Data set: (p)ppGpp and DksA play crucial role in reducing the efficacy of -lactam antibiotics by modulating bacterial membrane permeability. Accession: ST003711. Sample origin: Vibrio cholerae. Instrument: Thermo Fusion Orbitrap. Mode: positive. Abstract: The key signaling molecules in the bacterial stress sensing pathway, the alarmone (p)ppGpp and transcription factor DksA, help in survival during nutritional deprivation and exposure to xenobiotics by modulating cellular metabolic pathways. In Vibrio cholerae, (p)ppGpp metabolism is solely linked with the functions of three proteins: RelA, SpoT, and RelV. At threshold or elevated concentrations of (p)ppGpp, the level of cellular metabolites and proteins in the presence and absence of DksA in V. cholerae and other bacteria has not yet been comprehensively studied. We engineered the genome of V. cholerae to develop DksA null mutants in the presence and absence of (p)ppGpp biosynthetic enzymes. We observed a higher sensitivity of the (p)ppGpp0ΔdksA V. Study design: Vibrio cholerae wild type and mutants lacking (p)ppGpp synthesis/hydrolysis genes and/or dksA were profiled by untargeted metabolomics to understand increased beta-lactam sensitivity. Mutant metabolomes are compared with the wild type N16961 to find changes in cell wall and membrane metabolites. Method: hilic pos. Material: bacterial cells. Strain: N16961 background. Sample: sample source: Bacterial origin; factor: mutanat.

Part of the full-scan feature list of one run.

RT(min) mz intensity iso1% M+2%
5.79 390.9179 7.7e3 - -
5.79 224.7931 6.9e3 - -
5.79 514.1434 5.8e3 - -
5.79 446.8793 5.7e3 - -
5.79 315.2122 5.0e3 - -
5.79 116.9860 4.7e3 - -
5.82 234.9172 5.8e4 - -
5.82 314.9879 4.2e4 - -
5.82 362.1922 3.3e4 - -
5.82 572.2332 2.1e4 - -
5.82 185.1284 2.0e4 - -
5.82 403.2189 1.9e4 - -
5.82 433.2294 1.6e4 - -
5.82 243.1341 1.6e4 - -
5.82 209.1285 1.4e4 - -
5.82 373.2810 1.3e4 - -
5.82 169.1336 1.1e4 - -
5.82 132.1496 9.1e3 - -
5.82 360.1879 8.4e3 - -
5.82 220.0638 8.3e3 - -
5.82 332.8944 7.8e3 - -
5.82 79.9898 7.7e3 - -
5.82 184.0455 7.5e3 - -
5.82 283.2246 7.1e3 - -
5.82 400.1483 6.6e3 - -
5.82 620.4415 6.0e3 - -
5.82 244.7921 5.5e3 - -
5.82 343.2245 4.7e3 - -
5.85 463.2400 5.7e4 - -
5.85 176.8753 3.8e4 - -
5.85 218.9433 3.7e4 - -
5.85 429.2343 3.6e4 - -
5.85 138.9384 3.4e4 - -
5.85 94.9297 3.0e4 - -
5.85 130.0976 2.3e4 - -
5.85 120.9663 2.0e4 - -
5.85 160.9014 2.0e4 - -
5.85 104.9924 1.2e4 - -
5.85 516.2665 9.9e3 - -
5.85 178.8735 9.7e3 - -
5.85 296.0296 9.5e3 - -
5.85 329.1820 9.3e3 - -
5.85 300.2017 7.7e3 - -
5.85 528.3028 7.6e3 - -
5.85 199.1692 7.6e3 - -
5.85 139.1482 5.7e3 - -
5.85 96.9279 4.9e3 - -
5.88 207.0976 4.2e4 - -
5.88 332.1817 3.2e4 - -
5.88 289.9230 2.4e4 - -
5.88 146.1652 1.3e4 - -
5.88 303.1663 1.1e4 - -
5.88 265.0853 1.1e4 - -
5.88 419.2137 1.0e4 - -
5.88 370.1377 9.5e3 - -
5.88 78.9558 7.1e3 - -
5.88 449.2242 7.0e3 - -
5.88 287.2217 6.5e3 - -
5.88 205.0860 6.1e3 - -
5.88 169.0374 5.7e3 - -
5.88 137.1325 5.5e3 - -
5.88 252.1806 4.9e3 - -
5.91 251.9671 7.3e4 - -
5.91 259.0925 5.6e4 - -
5.91 275.1602 2.9e4 - -
5.91 235.9932 2.4e4 - -
5.91 223.1190 1.8e4 - -
5.91 279.1008 1.7e4 - -
5.91 191.1026 1.5e4 - -
5.91 248.1241 1.2e4 - -
5.91 542.0687 1.2e4 - -
5.91 331.1799 1.2e4 - -
5.91 358.2813 1.1e4 - -
5.91 269.1609 9.7e3 - -
5.91 314.2174 9.6e3 - -
5.91 460.2403 9.3e3 - -
5.91 490.2508 7.5e3 - -
5.91 200.1281 7.4e3 - -
5.91 253.9652 7.3e3 - -
5.91 475.2400 6.4e3 - -
5.94 139.0979 5.1e4 - -
5.94 318.1660 3.4e4 - -
5.94 348.1766 3.2e4 - -
5.94 469.2770 3.0e4 - -
5.94 299.1004 2.2e4 - -
5.94 405.1981 1.5e4 - -
5.94 337.0563 1.3e4 - -
5.94 751.3762 1.3e4 - -
5.94 218.1135 1.2e4 - -
5.94 389.2032 1.1e4 - -
5.94 250.1649 1.0e4 - -
5.94 356.1219 9.4e3 - -
5.94 445.2295 8.5e3 - -
5.94 386.1324 8.5e3 - -
5.94 476.2353 7.7e3 - -
5.94 115.0867 6.9e3 - -
5.94 233.1496 4.9e3 - -
5.97 355.0115 6.1e4 - -
5.97 194.9666 4.4e4 - -
5.97 248.8964 4.2e4 - -
